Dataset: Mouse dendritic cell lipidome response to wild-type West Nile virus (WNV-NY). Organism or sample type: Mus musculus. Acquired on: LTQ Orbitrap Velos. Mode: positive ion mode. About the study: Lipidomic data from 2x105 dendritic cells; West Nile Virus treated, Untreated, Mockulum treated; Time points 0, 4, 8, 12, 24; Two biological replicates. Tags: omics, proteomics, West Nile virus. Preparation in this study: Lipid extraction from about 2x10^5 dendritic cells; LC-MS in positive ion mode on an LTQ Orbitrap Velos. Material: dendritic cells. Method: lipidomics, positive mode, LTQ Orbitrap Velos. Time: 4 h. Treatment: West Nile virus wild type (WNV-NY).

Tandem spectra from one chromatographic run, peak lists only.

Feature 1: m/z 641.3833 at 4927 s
Ion m/z	rel_int
195.072	100
206.076	10
237.098	10
267.273	9
283.241	21
334.156	10
424.430	9
438.405	14
529.571	10
534.501	15
581.973	12
583.445	12
584.349	25
585.357	23
605.636	15
622.851	17
623.639	70
624.474	63

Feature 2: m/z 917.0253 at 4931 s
Ion m/z	rel_int
321.173	13
480.393	14
539.486	18
552.204	11
554.594	13
574.297	19
633.894	15
640.164	13
641.535	10
728.702	22
769.874	13
833.864	19
845.833	18
857.228	17
860.396	9
861.968	26
885.050	10
899.840	100

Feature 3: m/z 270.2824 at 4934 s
Ion m/z	rel_int
158.107	100
158.998	5
179.162	3
181.876	5
197.097	4
210.132	3
211.950	5
215.113	3
216.254	3
234.099	4
252.143	19
253.195	12

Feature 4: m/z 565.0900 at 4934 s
Ion m/z	rel_int
95.086	12
97.102	8
109.103	8
159.081	8
215.145	14
223.054	12
271.208	31
279.116	25
281.298	33
282.282	100
299.309	98
309.329	37
310.314	85
327.340	87
335.180	15
413.334	5
453.128	10
509.190	43

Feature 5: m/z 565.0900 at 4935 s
Ion m/z	rel_int
215.230	6
223.082	3
241.203	4
271.238	11
279.260	8
281.346	60
282.260	13
299.301	33
309.339	72
328.211	3
335.239	20
371.077	32
453.149	7
504.315	3
505.540	3
509.233	100
547.634	30
548.542	11

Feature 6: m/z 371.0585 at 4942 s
Ion m/z	rel_int
129.052	3
146.996	2
195.017	20
203.083	2
237.047	2
259.253	10
269.084	2
294.966	11
310.999	9
329.012	100
329.985	2
353.135	19
355.094	35

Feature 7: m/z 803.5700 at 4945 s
Ion m/z	rel_int
219.228	100
220.166	83
221.240	29
455.514	6
506.233	12
547.716	7
562.466	7
573.888	10
609.594	6
645.650	6
683.153	6
709.197	25
713.646	7
730.424	18
747.583	8
785.091	43
786.223	65
787.143	11

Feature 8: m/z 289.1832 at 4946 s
Ion m/z	rel_int
97.008	6
98.985	14
106.088	16
116.910	23
121.030	9
125.002	10
132.905	6
144.941	8
162.975	8
166.845	5
172.973	81
173.975	12
174.916	100
174.973	6
175.933	9
179.074	8
204.105	6
271.246	6

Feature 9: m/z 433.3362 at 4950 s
Ion m/z	rel_int
92.939	5
98.985	100
99.129	4
119.894	5
147.118	11
149.025	99
181.866	4
185.022	5
208.955	16
210.952	19
245.000	20
321.033	8
357.102	4
377.095	12
378.003	5
384.462	5

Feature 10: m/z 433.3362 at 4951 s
Ion m/z	rel_int
127.074	59
141.097	76
149.039	24
208.966	4
211.094	4
275.151	84
279.125	9
289.069	100
293.188	31
307.249	29
320.888	55
322.155	5
322.994	29
373.307	4
377.113	24
414.829	8
415.466	19
416.295	14

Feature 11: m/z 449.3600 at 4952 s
Ion m/z	rel_int
100.132	20
141.114	86
142.103	81
149.039	16
150.131	6
227.246	8
289.253	34
290.290	100
291.110	100
307.325	8
308.283	44
309.250	67
389.345	6
392.869	20
406.350	5
421.407	6
431.289	56
432.307	22

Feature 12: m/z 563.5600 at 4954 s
Ion m/z	rel_int
219.239	8
237.167	13
255.278	17
265.257	13
281.229	9
282.336	100
293.301	30
299.374	13
313.336	11
325.283	7
327.392	14
367.372	6
503.534	14
507.512	27
509.572	7
529.347	7
545.480	48
546.884	44

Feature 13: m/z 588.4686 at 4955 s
Ion m/z	rel_int
142.120	68
208.140	10
246.284	11
306.220	9
370.298	23
376.383	12
394.464	9
400.262	10
411.356	17
425.434	10
461.531	12
501.504	9
525.890	8
528.271	18
542.389	18
560.535	12
570.495	100
571.462	82

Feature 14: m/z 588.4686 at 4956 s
Ion m/z	rel_int
142.033	81
242.033	13
279.057	13
305.009	12
335.168	11
349.210	12
370.267	28
377.417	11
401.377	17
430.510	12
440.264	17
491.265	14
528.325	22
531.374	13
541.265	13
553.472	38
570.540	100
571.561	81

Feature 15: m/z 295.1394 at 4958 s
Ion m/z	rel_int
111.130	6
157.058	4
181.174	6
197.086	5
207.175	9
209.142	6
217.130	4
219.105	6
225.152	6
235.176	7
237.051	16
249.244	12
253.095	13
259.263	8
263.328	15
265.304	5
277.145	100
278.231	16

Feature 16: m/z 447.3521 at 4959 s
Ion m/z	rel_int
85.109	24
99.097	21
141.119	75
148.943	7
167.047	3
289.065	100
307.188	38

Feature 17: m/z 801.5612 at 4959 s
Ion m/z	rel_int
184.075	70
219.176	100
273.171	6
280.923	6
422.216	6
431.076	8
517.234	7
692.776	6

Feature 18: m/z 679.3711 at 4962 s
Ion m/z	rel_int
237.150	12
361.427	25
405.379	16
461.542	11
485.579	34
511.484	9
522.214	16
530.367	9
549.535	10
564.298	17
619.509	11
621.114	26
623.609	16
637.572	26
643.139	14
644.414	13
661.634	100
662.490	41

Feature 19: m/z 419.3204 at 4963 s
Ion m/z	rel_int
113.144	15
127.141	42
149.039	31
166.113	4
261.190	14
275.147	100
285.241	4
289.079	15
293.220	22
307.159	8
330.382	6
331.351	10
359.352	11
363.329	4
377.240	6
401.386	22
402.308	19
410.386	9

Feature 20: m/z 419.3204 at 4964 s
Ion m/z	rel_int
71.105	11
113.057	9
127.107	51
137.100	6
149.034	21
169.100	7
195.184	6
261.234	17
275.126	100
279.157	11
285.210	5
289.175	17
293.118	43
336.040	6
363.126	15
401.354	59
402.221	22
410.980	5

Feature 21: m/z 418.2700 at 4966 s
Ion m/z	rel_int
165.215	14
166.060	14
206.170	12
233.847	12
237.109	18
251.120	26
268.192	14
291.091	11
311.038	13
358.345	12
360.259	18
361.263	22
362.136	38
382.427	21
384.387	22
386.118	18
400.376	100
401.213	74

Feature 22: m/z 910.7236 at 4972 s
Ion m/z	rel_int
259.273	30
291.224	20
419.395	19
584.874	24
608.401	55
631.475	19
635.144	26
654.918	31
678.304	49
697.421	34
741.292	26
818.416	24
825.022	54
827.261	65
836.434	53
850.702	100
855.152	18
893.010	49

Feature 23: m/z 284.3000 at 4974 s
Ion m/z	rel_int
111.122	3
142.080	4
143.104	2
158.155	9
170.188	2
185.223	3
186.211	2
191.245	2
199.256	3
214.249	4
224.061	2
247.281	7
248.264	33
249.270	48
256.278	9
266.246	56
267.293	100
284.300	31

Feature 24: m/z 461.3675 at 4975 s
Ion m/z	rel_int
99.082	49
113.124	9
141.147	69
148.972	17
155.138	57
167.032	3
255.122	5
275.247	3
289.084	100
291.185	2
302.295	9
303.219	93
307.109	53
321.147	39
401.206	4
425.336	5
443.396	20
444.266	10

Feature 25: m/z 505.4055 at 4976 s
Ion m/z	rel_int
109.128	5
195.247	4
209.197	3
235.103	5
237.201	5
281.317	5
283.212	4
301.118	4
311.159	4
355.005	5
431.273	6
447.294	4
449.319	4
469.535	4
478.500	10
487.424	46
488.357	100
489.112	7

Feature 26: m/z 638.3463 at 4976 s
Ion m/z	rel_int
337.026	4
393.090	9
394.094	7
470.127	2
525.185	9
526.189	25
581.248	14
582.252	100

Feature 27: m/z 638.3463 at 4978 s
Ion m/z	rel_int
526.194	4
581.279	20
582.274	100
583.234	5
620.789	3
621.503	10

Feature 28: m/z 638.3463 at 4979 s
Ion m/z	rel_int
526.241	3
581.292	15
582.279	100
583.208	4
620.373	3
621.400	10

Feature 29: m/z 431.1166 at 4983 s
Ion m/z	rel_int
98.985	100
100.886	3
132.909	4
145.118	3
149.025	4
207.792	4
208.955	20
210.953	8
316.929	21
361.030	11
380.721	4
410.747	4
413.082	46

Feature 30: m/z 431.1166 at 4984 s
Ion m/z	rel_int
125.154	5
209.061	11
237.121	82
271.307	5
318.953	62
319.959	7
320.919	85
321.907	7
343.046	29
357.192	6
361.230	8
371.318	9
375.276	58
394.040	5
395.349	4
409.129	4
413.058	100
414.038	20
